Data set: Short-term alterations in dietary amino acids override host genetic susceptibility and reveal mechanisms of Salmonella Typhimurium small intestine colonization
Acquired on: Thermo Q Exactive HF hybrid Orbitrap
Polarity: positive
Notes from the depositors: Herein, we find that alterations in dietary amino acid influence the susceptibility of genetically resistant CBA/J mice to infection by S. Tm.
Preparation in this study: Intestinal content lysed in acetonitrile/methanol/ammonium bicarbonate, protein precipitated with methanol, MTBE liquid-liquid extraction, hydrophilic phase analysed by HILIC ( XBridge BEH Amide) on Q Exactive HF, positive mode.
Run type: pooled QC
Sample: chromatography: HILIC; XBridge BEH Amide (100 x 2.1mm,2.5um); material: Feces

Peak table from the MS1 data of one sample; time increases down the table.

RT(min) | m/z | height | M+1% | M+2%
6.47 | 214.130 | 2.9e6 | 8 | -
6.47 | 482.259 | 6.8e5 | - | -
6.47 | 330.144 | 6.6e5 | 15 | -
6.47 | 143.082 | 6.6e5 | - | -
6.48 | 244.112 | 7.2e5 | - | -
6.48 | 524.269 | 5.9e5 | 30 | -
6.48 | 294.144 | 3.9e5 | - | -
6.48 | 523.285 | 5.8e5 | - | -
6.48 | 442.170 | 4.3e5 | 24 | -
6.49 | 284.101 | 4.6e5 | - | -
6.50 | 326.169 | 8.0e5 | - | -
6.50 | 365.180 | 5.6e5 | - | -
6.50 | 486.199 | 5.4e5 | 25 | -
6.50 | 304.187 | 6.2e5 | 17 | -
6.50 | 464.218 | 4.4e5 | - | -
6.50 | 209.103 | 4.3e5 | - | -
6.51 | 219.098 | 3.9e5 | - | -
6.51 | 424.217 | 5.4e5 | 19 | -
6.52 | 461.280 | 3.8e5 | - | -
6.53 | 402.235 | 4.4e5 | 19 | -
6.54 | 628.330 | 3.0e6 | 34 | 6
6.54 | 650.312 | 2.6e6 | 32 | 8
6.54 | 460.277 | 1.6e6 | - | -
6.54 | 156.033 | 1.2e6 | - | -
6.54 | 687.404 | 5.0e5 | 51 | -
6.54 | 452.248 | 1.4e6 | 21 | -
6.54 | 430.266 | 9.4e5 | 20 | -
6.55 | 229.118 | 3.8e5 | - | -
6.56 | 337.150 | 4.7e5 | - | -
6.56 | 239.114 | 7.6e5 | - | -
6.57 | 74.097 | 3.0e6 | - | -
6.57 | 637.866 | 1.4e6 | 71 | -
6.57 | 208.181 | 7.7e5 | 16 | -
6.57 | 544.241 | 4.1e5 | - | -
6.57 | 266.075 | 4.0e5 | - | -
6.57 | 241.116 | 2.1e6 | - | -
6.57 | 268.137 | 7.6e5 | - | -
6.57 | 648.857 | 6.5e5 | 69 | -
6.57 | 225.146 | 5.0e5 | - | -
6.57 | 92.037 | 4.6e5 | - | -
6.57 | 178.015 | 4.2e5 | - | -
6.58 | 472.277 | 2.4e6 | 24 | -
6.58 | 953.603 | 9.3e5 | 57 | 17
6.58 | 317.140 | 8.0e5 | - | -
6.58 | 251.106 | 6.6e5 | 13 | -
6.58 | 504.319 | 5.6e5 | 30 | -
6.58 | 359.132 | 5.4e5 | 17 | -
6.58 | 468.243 | 5.3e5 | 20 | -
6.58 | 401.287 | 3.8e5 | 22 | -
6.59 | 253.118 | 1.5e6 | 13 | -
6.59 | 477.305 | 1.3e6 | 57 | -
6.59 | 312.153 | 1.3e6 | - | -
6.60 | 375.187 | 5.9e5 | 16 | -
6.60 | 354.164 | 5.2e5 | - | -
6.60 | 190.108 | 2.7e6 | - | -
6.60 | 302.171 | 1.4e6 | 17 | -
6.61 | 346.197 | 7.3e5 | 17 | -
6.61 | 644.434 | 5.3e5 | 36 | -
6.61 | 247.129 | 7.4e5 | - | -
6.61 | 884.438 | 6.8e5 | 96 | -
6.61 | 609.323 | 5.9e5 | 32 | -
6.61 | 366.166 | 5.3e5 | - | -
6.61 | 321.116 | 4.6e5 | - | -
6.61 | 244.079 | 4.3e5 | - | -
6.62 | 296.160 | 1.3e6 | - | -
6.62 | 332.182 | 9.4e5 | 22 | -
6.62 | 324.154 | 8.1e5 | 16 | -
6.62 | 446.261 | 6.5e5 | 25 | -
6.62 | 258.134 | 5.2e5 | - | -
6.62 | 357.213 | 5.1e5 | - | -
6.62 | 230.139 | 4.4e5 | - | -
6.62 | 489.255 | 3.8e5 | - | -
6.62 | 587.340 | 8.1e5 | 37 | -
6.62 | 343.198 | 5.0e5 | - | -
6.63 | 344.182 | 1.1e6 | - | -
6.63 | 378.167 | 4.0e5 | - | -
6.63 | 310.176 | 3.0e6 | 17 | -
6.63 | 383.116 | 2.1e6 | 14 | 4
6.63 | 198.097 | 6.7e5 | - | -
6.63 | 219.027 | 4.5e5 | - | -
6.64 | 173.092 | 2.3e6 | 8 | -
6.64 | 373.281 | 1.4e6 | - | -
6.64 | 637.317 | 5.6e5 | - | -
6.64 | 257.150 | 5.6e5 | - | -
6.64 | 498.340 | 4.9e5 | - | -
6.64 | 73.537 | 4.6e5 | - | -
6.64 | 463.219 | 4.4e5 | - | -
6.64 | 387.224 | 4.3e5 | - | -
6.65 | 207.080 | 9.7e5 | - | -
6.65 | 229.062 | 4.0e5 | - | -
6.65 | 340.148 | 3.9e5 | - | -
6.65 | 349.151 | 4.4e5 | - | -
6.66 | 331.198 | 1.5e6 | - | -
6.66 | 333.156 | 1.0e6 | 18 | -
6.66 | 328.187 | 9.2e5 | - | -
6.66 | 615.335 | 5.7e5 | - | -
6.66 | 724.351 | 5.6e5 | 42 | -
6.66 | 211.072 | 4.6e5 | - | -
6.66 | 616.366 | 1.2e6 | 37 | 8
6.66 | 409.206 | 3.9e5 | - | -
6.67 | 477.213 | 5.0e5 | 24 | -
6.67 | 184.072 | 2.0e6 | 7 | -
6.67 | 334.140 | 1.5e6 | 19 | -
6.67 | 197.090 | 1.4e6 | 9 | -
6.67 | 260.161 | 8.2e5 | - | -
6.67 | 638.348 | 6.4e5 | 29 | -
6.68 | 282.143 | 5.6e5 | - | -
6.68 | 353.180 | 2.2e6 | 17 | -
6.69 | 175.108 | 3.0e6 | 9 | -
6.69 | 130.050 | 1.2e6 | 6 | -
6.69 | 141.066 | 8.5e5 | 9 | -
6.69 | 211.105 | 6.6e5 | - | -
6.71 | 277.089 | 1.1e6 | 10 | -
6.71 | 551.283 | 2.3e6 | 30 | 6
6.71 | 731.355 | 1.7e6 | - | -
6.71 | 875.496 | 5.1e5 | 43 | -
6.71 | 258.156 | 5.0e5 | - | -
6.71 | 188.103 | 4.9e5 | - | -
6.72 | 478.264 | 8.9e5 | 25 | -
6.72 | 362.192 | 6.9e5 | - | -
6.72 | 456.282 | 6.2e5 | 26 | -
6.72 | 230.096 | 1.9e6 | 10 | 5
6.73 | 154.098 | 4.8e5 | - | -
6.73 | 143.082 | 1.3e6 | 6 | -
6.73 | 732.358 | 7.6e5 | - | -
6.74 | 368.073 | 5.4e5 | - | -
6.76 | 292.202 | 7.0e5 | 19 | -
6.77 | 284.161 | 1.6e6 | - | -
6.77 | 290.171 | 1.5e6 | 12 | -
6.77 | 215.150 | 1.1e6 | 10 | -
6.77 | 127.050 | 6.0e5 | - | -
6.77 | 489.268 | 5.3e5 | - | -
6.77 | 136.062 | 5.1e5 | - | -
6.77 | 148.043 | 1.7e6 | 6 | -
6.77 | 283.128 | 5.0e5 | 17 | -
6.77 | 338.087 | 4.6e5 | 21 | -
6.78 | 495.329 | 4.1e5 | 24 | -
6.78 | 134.081 | 9.9e5 | 7 | -
6.79 | 294.147 | 1.3e6 | 12 | -
6.79 | 266.160 | 1.3e6 | 12 | -
6.79 | 120.011 | 7.8e5 | - | -
6.79 | 559.309 | 6.2e5 | - | -
6.81 | 332.182 | 7.2e5 | 18 | -
6.82 | 323.003 | 6.5e5 | 9 | 14
6.82 | 377.192 | 4.1e5 | - | -
6.82 | 120.011 | 1.1e6 | 6 | 6
6.82 | 258.145 | 7.0e5 | - | -
6.83 | 219.011 | 1.7e6 | - | -
6.83 | 320.124 | 4.9e5 | 17 | -
6.83 | 315.166 | 5.5e5 | 13 | -
6.83 | 620.964 | 5.4e5 | 14 | 28
6.84 | 319.140 | 4.3e5 | - | -
6.84 | 122.027 | 4.0e5 | - | -
6.85 | 212.103 | 2.4e6 | 11 | -
6.85 | 616.819 | 1.9e6 | 66 | -
6.85 | 305.134 | 1.2e6 | 10 | -
6.86 | 247.140 | 1.3e6 | 10 | -
6.86 | 294.101 | 9.9e5 | - | -
6.86 | 530.282 | 7.2e5 | 26 | -
6.86 | 259.104 | 4.6e5 | - | -
6.87 | 449.206 | 5.9e5 | 20 | -
6.87 | 260.161 | 2.1e6 | 13 | -
6.88 | 192.033 | 4.8e5 | - | -
6.88 | 276.155 | 1.2e6 | - | -
6.88 | 240.036 | 1.1e6 | - | -
6.88 | 277.118 | 6.7e5 | 13 | -
6.88 | 407.229 | 4.8e5 | - | -
6.89 | 190.098 | 1.7e6 | - | -
6.89 | 342.130 | 1.7e6 | 18 | -
6.89 | 317.182 | 7.7e5 | - | -
6.89 | 146.081 | 5.3e5 | - | -
6.89 | 248.132 | 4.4e5 | 11 | -
6.90 | 229.119 | 1.8e6 | 12 | -
6.90 | 458.309 | 1.0e6 | 22 | -
6.90 | 279.155 | 4.1e5 | 14 | -
6.91 | 258.109 | 2.1e6 | - | -
6.91 | 316.137 | 6.2e5 | - | -
6.91 | 280.090 | 4.9e5 | 12 | -
6.92 | 239.103 | 1.1e6 | 13 | -
6.92 | 373.281 | 4.7e5 | 25 | -
6.92 | 331.198 | 4.4e5 | 17 | -
6.92 | 269.111 | 3.8e5 | - | -
6.92 | 322.213 | 6.7e5 | 19 | -
6.92 | 278.117 | 6.1e5 | 12 | -
6.92 | 348.177 | 6.0e5 | 18 | -
6.92 | 230.114 | 5.7e5 | - | -
6.92 | 272.134 | 4.6e5 | - | -
6.93 | 510.304 | 1.2e6 | 25 | 5
6.93 | 228.134 | 6.7e5 | 12 | -
6.93 | 256.082 | 6.3e5 | 13 | -
6.93 | 268.127 | 8.5e5 | 10 | -
6.93 | 391.219 | 4.6e5 | - | -
6.93 | 876.951 | 4.4e5 | 97 | -
6.94 | 354.214 | 4.2e5 | - | -
6.95 | 126.103 | 1.0e6 | - | -
6.95 | 279.101 | 5.1e5 | 19 | -
6.95 | 401.287 | 7.0e5 | 20 | -
6.95 | 377.214 | 6.7e5 | 18 | -
6.95 | 301.151 | 5.1e5 | - | -
6.96 | 219.134 | 1.6e6 | - | -
6.96 | 90.055 | 9.9e5 | - | -
6.97 | 290.171 | 1.3e6 | - | -
6.97 | 902.232 | 6.4e5 | - | -
6.97 | 903.235 | 6.0e5 | - | -
6.97 | 109.076 | 4.1e5 | - | -
6.97 | 421.240 | 3.8e5 | - | -
6.97 | 902.483 | 1.6e6 | 62 | -
6.97 | 902.733 | 1.3e6 | - | -
6.97 | 485.251 | 6.6e5 | - | -
6.98 | 253.166 | 5.1e5 | - | -
6.98 | 460.239 | 4.7e5 | 24 | -
6.98 | 90.055 | 1.8e6 | - | -
6.98 | 132.071 | 1.5e6 | - | -
6.98 | 389.203 | 6.6e5 | 18 | -
6.99 | 217.130 | 2.5e6 | - | -
6.99 | 154.059 | 1.4e6 | - | -
6.99 | 455.240 | 4.0e5 | - | -
6.99 | 320.182 | 4.9e5 | - | -
7.00 | 136.048 | 7.7e5 | - | -
7.00 | 525.285 | 4.6e5 | 27 | -
7.00 | 285.128 | 4.6e5 | - | -
7.00 | 206.165 | 1.3e6 | 14 | -
7.00 | 423.271 | 1.3e6 | 25 | -
7.01 | 133.074 | 2.8e6 | - | -
7.01 | 367.205 | 1.3e6 | 21 | -
7.01 | 114.066 | 1.1e6 | - | -
7.02 | 131.693 | 4.4e5 | - | -
7.02 | 132.462 | 3.8e5 | - | -
7.03 | 205.118 | 1.7e6 | 11 | -
7.03 | 375.187 | 1.2e6 | - | -
7.03 | 109.076 | 1.3e6 | 11 | -
7.03 | 134.081 | 1.1e6 | - | -
7.04 | 132.071 | 2.0e6 | - | -
7.04 | 281.113 | 2.6e6 | 16 | -
7.04 | 771.388 | 6.1e5 | - | -
7.05 | 132.072 | 1.8e6 | - | -
7.05 | 110.027 | 4.4e5 | - | -
7.06 | 509.276 | 1.5e6 | 39 | 5
7.06 | 685.461 | 5.0e5 | 40 | -
7.06 | 411.209 | 4.6e5 | 21 | -
7.06 | 132.084 | 9.7e5 | - | -
7.07 | 145.097 | 7.8e5 | - | -
7.07 | 387.271 | 5.3e5 | 22 | -
7.08 | 147.022 | 5.0e5 | - | -
7.08 | 356.120 | 4.8e5 | - | -
7.08 | 254.112 | 8.7e5 | 11 | -
7.08 | 264.101 | 6.7e5 | - | -
7.08 | 521.806 | 5.3e5 | 52 | -
7.08 | 225.098 | 4.7e5 | - | -
7.09 | 232.129 | 3.1e6 | 9 | -
7.09 | 550.251 | 4.4e5 | 28 | -
7.09 | 298.138 | 3.9e5 | - | -
7.09 | 632.377 | 1.8e6 | 38 | 7
7.09 | 442.266 | 1.2e6 | - | -
7.10 | 704.383 | 1.5e6 | - | -
7.10 | 334.093 | 6.9e5 | 17 | -
7.10 | 471.256 | 6.7e5 | 24 | -
7.10 | 203.103 | 1.7e6 | 10 | -
7.10 | 492.239 | 4.7e5 | - | -
7.11 | 387.224 | 1.1e6 | - | -
7.11 | 726.364 | 6.7e5 | 49 | -
7.11 | 467.250 | 1.9e6 | 25 | -
7.11 | 313.115 | 1.1e6 | - | -
7.11 | 556.155 | 5.7e5 | - | -
7.11 | 705.385 | 5.5e5 | 25 | -
7.12 | 132.066 | 1.3e6 | 6 | -
7.12 | 244.141 | 9.4e5 | 13 | -
7.12 | 269.124 | 8.1e5 | - | -
7.12 | 400.219 | 4.6e5 | - | -
7.12 | 342.166 | 2.7e6 | 15 | -
7.12 | 294.101 | 1.2e6 | 16 | 6
7.12 | 464.248 | 9.0e5 | - | -
7.12 | 409.206 | 5.2e5 | - | -
7.12 | 515.283 | 4.3e5 | - | -
7.12 | 230.150 | 4.2e5 | - | -
7.13 | 187.108 | 7.3e5 | - | -
7.13 | 402.235 | 6.1e5 | 24 | -
7.13 | 331.198 | 5.8e5 | 24 | -
7.13 | 315.170 | 4.8e5 | 23 | -
7.13 | 348.053 | 4.5e5 | - | -
7.13 | 311.124 | 1.1e6 | - | -
7.13 | 118.061 | 3.9e5 | - | -
7.14 | 314.171 | 1.3e6 | - | -
7.14 | 401.312 | 7.2e5 | 22 | -
7.14 | 662.398 | 5.4e5 | - | -
7.14 | 128.071 | 5.0e5 | - | -
7.14 | 840.519 | 5.1e5 | 48 | 18
7.14 | 179.049 | 4.7e5 | - | -
7.14 | 465.282 | 4.0e5 | 33 | -
7.15 | 212.103 | 8.6e5 | - | -
7.15 | 342.156 | 1.7e6 | 20 | -
7.15 | 146.081 | 1.5e6 | - | -
7.15 | 259.005 | 6.1e5 | - | -
7.15 | 851.711 | 5.9e5 | - | -
7.16 | 288.155 | 8.0e5 | - | -
7.16 | 851.461 | 6.2e5 | - | -
7.16 | 357.213 | 5.3e5 | - | -
7.16 | 374.203 | 1.7e6 | 16 | -
7.16 | 396.186 | 5.8e5 | - | -
7.16 | 310.139 | 5.7e5 | - | -
7.17 | 110.071 | 4.6e5 | - | -
7.17 | 373.281 | 1.3e6 | 22 | -
7.17 | 658.425 | 7.7e5 | - | -
7.17 | 430.303 | 7.6e5 | 21 | -
7.17 | 259.093 | 6.1e5 | - | -
7.17 | 851.961 | 4.4e5 | - | -
7.18 | 303.166 | 1.0e6 | 13 | -
7.18 | 640.439 | 1.7e6 | 34 | 8
7.18 | 294.218 | 4.4e5 | 17 | -
7.18 | 990.985 | 4.4e5 | 101 | -
7.19 | 449.224 | 7.4e5 | - | -
7.20 | 318.166 | 9.5e5 | - | -
7.21 | 348.177 | 1.1e6 | 15 | -
7.21 | 269.113 | 6.6e5 | 15 | -
7.21 | 397.171 | 5.9e5 | 17 | -
7.23 | 472.324 | 1.7e6 | 25 | 5
7.23 | 407.266 | 5.3e5 | 25 | -
7.23 | 376.171 | 6.4e5 | 15 | -
7.23 | 330.166 | 4.3e5 | 15 | -
7.24 | 203.114 | 7.6e5 | - | -
7.25 | 470.334 | 7.0e5 | 27 | -
7.25 | 306.166 | 5.1e5 | 17 | -
7.25 | 388.219 | 4.6e5 | - | -
7.26 | 260.161 | 7.8e5 | 10 | -
7.26 | 320.182 | 6.6e5 | - | -
7.27 | 563.317 | 8.0e5 | 58 | -
7.27 | 437.239 | 4.7e5 | 24 | -
7.27 | 188.092 | 4.2e5 | - | -
7.28 | 401.287 | 1.3e6 | - | -
7.28 | 413.203 | 4.7e5 | 21 | -
7.28 | 522.806 | 4.8e5 | 55 | -
7.29 | 244.129 | 9.2e5 | 10 | -
7.29 | 587.829 | 5.8e5 | 54 | -
7.29 | 359.265 | 9.9e5 | 17 | -
7.29 | 169.097 | 4.3e5 | - | -
7.29 | 496.288 | 4.0e5 | - | -
7.30 | 296.124 | 5.7e5 | - | -
7.30 | 343.197 | 4.0e5 | - | -
7.30 | 419.214 | 4.9e5 | - | -
7.31 | 316.150 | 6.9e5 | - | -
7.31 | 587.413 | 8.0e5 | 35 | -
7.32 | 132.077 | 1.3e6 | - | -
7.32 | 161.092 | 2.7e6 | 7 | -
7.33 | 431.213 | 4.3e5 | - | -
7.33 | 159.077 | 4.0e5 | - | -
7.34 | 347.192 | 1.8e6 | 18 | -
7.34 | 369.175 | 4.4e5 | 18 | -
7.35 | 757.388 | 4.6e5 | - | -
7.36 | 438.751 | 4.1e5 | 55 | -
7.36 | 232.129 | 6.9e5 | - | -
7.36 | 216.123 | 5.4e5 | - | -
7.37 | 302.121 | 3.1e6 | - | -
7.37 | 275.135 | 5.0e5 | - | -
7.37 | 340.198 | 4.4e5 | - | -
7.37 | 233.113 | 1.5e6 | 12 | -
7.37 | 456.318 | 5.1e5 | 27 | -
7.37 | 705.430 | 4.1e5 | 39 | -
7.37 | 444.318 | 3.9e5 | - | -
7.38 | 276.156 | 9.2e5 | 14 | -
7.39 | 366.214 | 8.4e5 | 23 | -
7.39 | 283.140 | 7.3e5 | 17 | -
7.39 | 244.118 | 5.6e5 | - | -
7.40 | 966.088 | 2.2e6 | 99 | -
7.40 | 362.192 | 6.6e5 | - | -
7.40 | 977.078 | 5.4e5 | 94 | -
7.40 | 260.124 | 4.9e5 | 16 | -
7.40 | 344.134 | 8.3e5 | - | -
7.40 | 184.072 | 8.2e5 | - | -
7.41 | 205.118 | 1.7e6 | - | -
7.41 | 333.177 | 1.1e6 | 15 | -
7.41 | 112.050 | 1.1e6 | - | -
7.41 | 303.166 | 7.3e5 | 15 | -
7.41 | 388.219 | 5.8e5 | 20 | -
7.41 | 522.229 | 6.5e5 | 21 | -
7.41 | 175.071 | 5.6e5 | - | -
7.42 | 280.132 | 1.3e6 | - | -
7.42 | 288.155 | 6.8e5 | - | -
7.42 | 370.728 | 4.0e5 | 33 | -
7.42 | 148.043 | 1.1e6 | - | -
7.43 | 303.118 | 1.4e6 | 16 | -
7.43 | 277.140 | 3.9e5 | - | -
7.43 | 322.080 | 2.8e6 | 11 | 5
7.43 | 250.175 | 4.2e5 | - | -
7.44 | 302.099 | 4.0e5 | - | -
7.45 | 267.163 | 1.1e6 | - | -
7.45 | 374.285 | 6.5e5 | - | -
7.46 | 112.050 | 2.1e6 | 5 | -
7.46 | 317.182 | 5.7e5 | - | -
7.46 | 249.674 | 1.5e6 | 6 | -
7.46 | 329.182 | 9.8e5 | 20 | -
7.46 | 200.176 | 5.6e5 | - | -
7.46 | 344.062 | 5.0e5 | - | -
7.47 | 236.176 | 7.2e5 | 14 | -
7.47 | 533.239 | 5.9e5 | - | -
7.48 | 256.093 | 1.1e6 | 13 | -
7.48 | 214.082 | 6.2e5 | - | -
7.48 | 216.134 | 6.0e5 | - | -
7.48 | 307.100 | 4.6e5 | - | -
7.49 | 375.187 | 8.0e5 | 20 | -
7.49 | 405.228 | 6.2e5 | - | -
